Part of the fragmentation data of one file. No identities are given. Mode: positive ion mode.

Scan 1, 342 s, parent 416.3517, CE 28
BEGIN PEAKS
416.351/999
398.341/92
255.210/57
END PEAKS

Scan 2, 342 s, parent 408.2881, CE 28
BEGIN PEAKS
408.288/999
114.066/23
END PEAKS

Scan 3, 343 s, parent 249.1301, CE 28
BEGIN PEAKS
93.037/999
207.083/676
75.026/431
END PEAKS

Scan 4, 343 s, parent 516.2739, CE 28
BEGIN PEAKS
516.273/999
249.111/919
219.101/553
498.262/202
187.111/190
250.115/109
220.104/66
201.090/65
499.265/62
262.159/39
233.117/35
250.156/35
500.275/26
END PEAKS

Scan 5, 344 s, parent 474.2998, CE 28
BEGIN PEAKS
474.299/999
438.278/623
456.288/362
59.050/240
439.282/201
END PEAKS

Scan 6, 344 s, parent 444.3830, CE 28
BEGIN PEAKS
444.382/999
89.060/123
133.086/77
428.260/29
177.112/22
END PEAKS

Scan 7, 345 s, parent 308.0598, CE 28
BEGIN PEAKS
290.049/999
END PEAKS

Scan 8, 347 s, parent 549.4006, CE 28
BEGIN PEAKS
549.400/999
175.119/97
END PEAKS

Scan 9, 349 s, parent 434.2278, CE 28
BEGIN PEAKS
93.055/999
132.044/707
75.044/485
57.034/413
END PEAKS

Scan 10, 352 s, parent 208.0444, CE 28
BEGIN PEAKS
207.174/999
END PEAKS

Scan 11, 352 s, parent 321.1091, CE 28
BEGIN PEAKS
321.108/999
END PEAKS

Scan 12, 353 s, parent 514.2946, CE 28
BEGIN PEAKS
514.295/999
496.284/299
173.096/238
END PEAKS

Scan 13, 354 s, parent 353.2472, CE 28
BEGIN PEAKS
353.247/999
END PEAKS

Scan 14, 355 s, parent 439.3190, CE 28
BEGIN PEAKS
439.313/999
70.065/879
421.306/836
END PEAKS

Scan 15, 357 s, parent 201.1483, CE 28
BEGIN PEAKS
57.070/999
201.148/856
127.112/527
END PEAKS

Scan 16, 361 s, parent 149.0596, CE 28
BEGIN PEAKS
121.065/999
149.060/522
END PEAKS

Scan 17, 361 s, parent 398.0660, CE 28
BEGIN PEAKS
375.050/999
288.018/979
231.977/739
END PEAKS

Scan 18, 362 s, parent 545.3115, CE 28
BEGIN PEAKS
545.311/999
420.227/400
404.195/111
421.231/110
405.201/86
END PEAKS

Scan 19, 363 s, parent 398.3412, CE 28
BEGIN PEAKS
398.341/999
379.298/12
END PEAKS

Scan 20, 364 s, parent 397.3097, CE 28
BEGIN PEAKS
397.308/999
379.297/270
END PEAKS

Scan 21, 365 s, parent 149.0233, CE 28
BEGIN PEAKS
149.023/999
121.028/174
END PEAKS

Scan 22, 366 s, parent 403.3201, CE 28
BEGIN PEAKS
403.322/999
385.310/750
END PEAKS

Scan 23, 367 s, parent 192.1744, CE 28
BEGIN PEAKS
192.174/999
END PEAKS

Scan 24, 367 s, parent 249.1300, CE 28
BEGIN PEAKS
93.037/999
207.083/752
75.026/522
249.130/423
181.068/334
END PEAKS

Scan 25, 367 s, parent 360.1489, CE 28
BEGIN PEAKS
360.148/999
341.246/46
243.091/37
END PEAKS

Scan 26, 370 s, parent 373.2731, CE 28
BEGIN PEAKS
355.262/999
373.273/810
END PEAKS

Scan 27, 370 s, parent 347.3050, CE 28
BEGIN PEAKS
347.305/999
330.278/145
END PEAKS

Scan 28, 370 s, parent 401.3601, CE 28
BEGIN PEAKS
401.359/999
385.310/73
END PEAKS

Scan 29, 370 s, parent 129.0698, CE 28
BEGIN PEAKS
129.070/999
128.062/236
END PEAKS

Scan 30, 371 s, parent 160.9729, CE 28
BEGIN PEAKS
160.973/999
159.157/294
103.095/55
102.091/39
END PEAKS

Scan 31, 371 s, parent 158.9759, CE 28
BEGIN PEAKS
102.091/999
158.976/978
57.070/174
END PEAKS

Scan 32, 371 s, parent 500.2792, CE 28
BEGIN PEAKS
500.278/999
482.268/459
171.116/321
466.273/179
483.272/155
484.283/134
END PEAKS

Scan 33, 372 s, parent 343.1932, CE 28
BEGIN PEAKS
325.182/999
343.194/846
END PEAKS

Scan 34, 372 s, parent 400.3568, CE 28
BEGIN PEAKS
400.356/999
381.314/11
END PEAKS

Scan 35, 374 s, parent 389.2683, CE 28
BEGIN PEAKS
389.268/999
371.258/416
END PEAKS

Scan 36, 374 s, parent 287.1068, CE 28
BEGIN PEAKS
287.107/999
END PEAKS

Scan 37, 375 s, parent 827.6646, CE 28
BEGIN PEAKS
414.335/999
415.339/253
END PEAKS

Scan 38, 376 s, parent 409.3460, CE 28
BEGIN PEAKS
409.347/999
95.086/351
109.101/336
END PEAKS

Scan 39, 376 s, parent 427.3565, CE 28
BEGIN PEAKS
427.359/999
95.086/583
109.101/514
END PEAKS

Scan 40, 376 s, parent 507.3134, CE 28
BEGIN PEAKS
95.086/999
507.312/994
END PEAKS

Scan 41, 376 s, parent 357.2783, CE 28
BEGIN PEAKS
357.278/999
END PEAKS

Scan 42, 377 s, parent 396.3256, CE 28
BEGIN PEAKS
396.325/999
END PEAKS

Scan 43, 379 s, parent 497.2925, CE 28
BEGIN PEAKS
497.292/999
END PEAKS

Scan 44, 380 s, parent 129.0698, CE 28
BEGIN PEAKS
129.070/999
128.062/349
END PEAKS

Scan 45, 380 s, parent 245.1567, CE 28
BEGIN PEAKS
245.156/999
169.104/325
85.011/177
END PEAKS

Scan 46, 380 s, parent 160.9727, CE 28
BEGIN PEAKS
160.973/999
159.157/39
END PEAKS

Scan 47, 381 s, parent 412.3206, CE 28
BEGIN PEAKS
412.320/999
150.128/96
END PEAKS

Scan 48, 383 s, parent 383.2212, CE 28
BEGIN PEAKS
383.221/999
97.065/310
END PEAKS

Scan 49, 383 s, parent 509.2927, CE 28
BEGIN PEAKS
509.292/999
123.117/519
81.070/253
411.325/120
END PEAKS

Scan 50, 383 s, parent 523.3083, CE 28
BEGIN PEAKS
523.308/999
END PEAKS

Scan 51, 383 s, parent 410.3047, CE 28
BEGIN PEAKS
410.304/999
END PEAKS
